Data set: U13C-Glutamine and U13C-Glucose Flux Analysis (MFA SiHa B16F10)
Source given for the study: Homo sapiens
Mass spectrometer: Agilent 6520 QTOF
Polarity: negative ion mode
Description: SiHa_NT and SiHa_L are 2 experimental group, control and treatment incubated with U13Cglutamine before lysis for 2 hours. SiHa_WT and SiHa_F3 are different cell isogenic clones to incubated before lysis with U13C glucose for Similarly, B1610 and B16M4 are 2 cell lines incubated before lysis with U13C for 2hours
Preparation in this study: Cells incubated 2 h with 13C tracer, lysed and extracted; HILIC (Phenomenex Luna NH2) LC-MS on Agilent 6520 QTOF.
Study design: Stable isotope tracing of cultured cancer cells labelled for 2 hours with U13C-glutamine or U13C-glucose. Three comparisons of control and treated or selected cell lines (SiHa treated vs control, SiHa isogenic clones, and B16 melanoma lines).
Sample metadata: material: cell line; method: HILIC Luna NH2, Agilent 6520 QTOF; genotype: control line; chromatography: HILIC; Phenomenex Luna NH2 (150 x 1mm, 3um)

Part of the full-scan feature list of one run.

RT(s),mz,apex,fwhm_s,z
1382,212.911,1.4e3,17,-
1383,622.822,2.9e3,195,-
1383,317.892,2.2e3,254,-
1383,621.824,2.0e3,144,-
1384,760.767,3.3e3,283,1
1384,699.795,1.8e3,78,-
1384,576.819,1.2e3,71,-
1385,516.822,1.7e3,16,-
1386,192.070,1.2e3,25,-
1386,837.747,1.2e3,36,-
1387,175.957,1.6e3,106,-
1387,698.759,1.5e3,55,-
1387,350.914,1.3e3,15,-
1387,454.818,1.2e3,21,-
1388,379.909,2.5e3,159,-
1388,595.800,2.4e3,21,-
1388,196.994,1.4e3,54,-
1388,275.104,1.2e3,8,-
1389,682.790,3.7e3,218,-
1389,174.059,2.0e3,40,-
1389,176.979,1.8e3,18,-
1389,624.819,1.2e3,45,-
1389,522.837,1.1e3,25,-
1390,330.895,1.8e3,13,-
1390,672.751,1.7e3,138,-
1391,330.898,1.7e3,52,-
1391,256.889,1.2e3,10,-
1392,176.934,2.7e3,6,-
1392,1001.920,1.7e3,30,-
1392,212.913,1.4e3,54,-
1393,639.783,3.1e3,307,-
1394,390.819,1.7e3,14,-
1394,604.812,1.4e3,163,1
1394,733.769,1.3e3,99,-
1394,308.080,1.2e3,8,-
1395,502.837,2.7e3,235,-
1395,683.790,2.1e3,194,-
1395,597.820,1.8e3,34,-
1395,543.847,1.3e3,78,-
1395,350.858,1.2e3,6,-
1395,743.759,1.1e3,192,-
1396,726.789,1.4e3,105,1
1396,275.107,1.3e3,80,-
1397,551.808,1.5e3,5,-
1398,742.758,1.5e3,244,-
1398,350.917,1.4e3,16,-
1398,641.782,1.2e3,105,-
1399,177.039,1.7e3,33,-
1399,434.829,1.5e3,9,-
1399,285.097,1.3e3,34,-
1399,373.861,1.3e3,9,-
1399,198.953,1.3e3,19,-
1399,438.884,1.2e3,49,-
1400,681.793,2.4e3,239,-
1400,272.882,2.2e3,32,-
1400,296.884,1.6e3,14,-
1400,561.809,1.4e3,8,-
1400,450.795,1.3e3,15,-
1401,340.895,1.8e3,110,-
1402,176.932,3.1e3,109,-
1403,150.939,1.3e3,21,-
1406,270.933,1.6e3,11,-
1407,408.827,2.2e3,60,-
1407,701.798,1.5e3,142,-
1407,516.849,1.4e3,7,-
1408,516.799,2.0e3,9,-
1409,560.806,3.0e3,291,-
1410,521.846,1.5e3,161,-
1410,733.773,1.4e3,20,-
1410,313.900,1.3e3,26,-
1411,700.796,2.7e3,262,-
1411,319.889,1.9e3,37,-
1411,296.880,1.5e3,14,-
1411,350.914,1.2e3,7,-
1412,516.816,2.2e3,25,-
1412,422.864,1.3e3,42,-
1414,595.802,2.3e3,7,-
1414,453.818,1.3e3,30,-
1414,436.849,1.2e3,64,-
1415,374.853,3.6e3,146,-
1415,390.815,1.9e3,37,-
1415,176.981,1.5e3,26,-
1415,316.871,1.2e3,31,-
1416,390.824,1.5e3,9,-
1416,804.766,1.3e3,156,-
1417,434.971,1.7e3,259,-
1417,717.760,1.2e3,54,-
1417,382.908,1.1e3,14,-
1418,285.097,1.4e3,23,-
1418,275.108,1.2e3,15,-
1419,312.838,1.3e3,21,-
1419,330.995,1.3e3,8,1
1419,235.923,1.2e3,57,-
1420,198.954,1.4e3,15,-
1421,272.883,2.0e3,21,-
1423,684.787,1.6e3,142,-
1424,559.808,1.5e3,203,-
1425,174.059,1.7e3,26,-
1425,193.055,1.3e3,113,-
1425,264.010,1.2e3,6,-
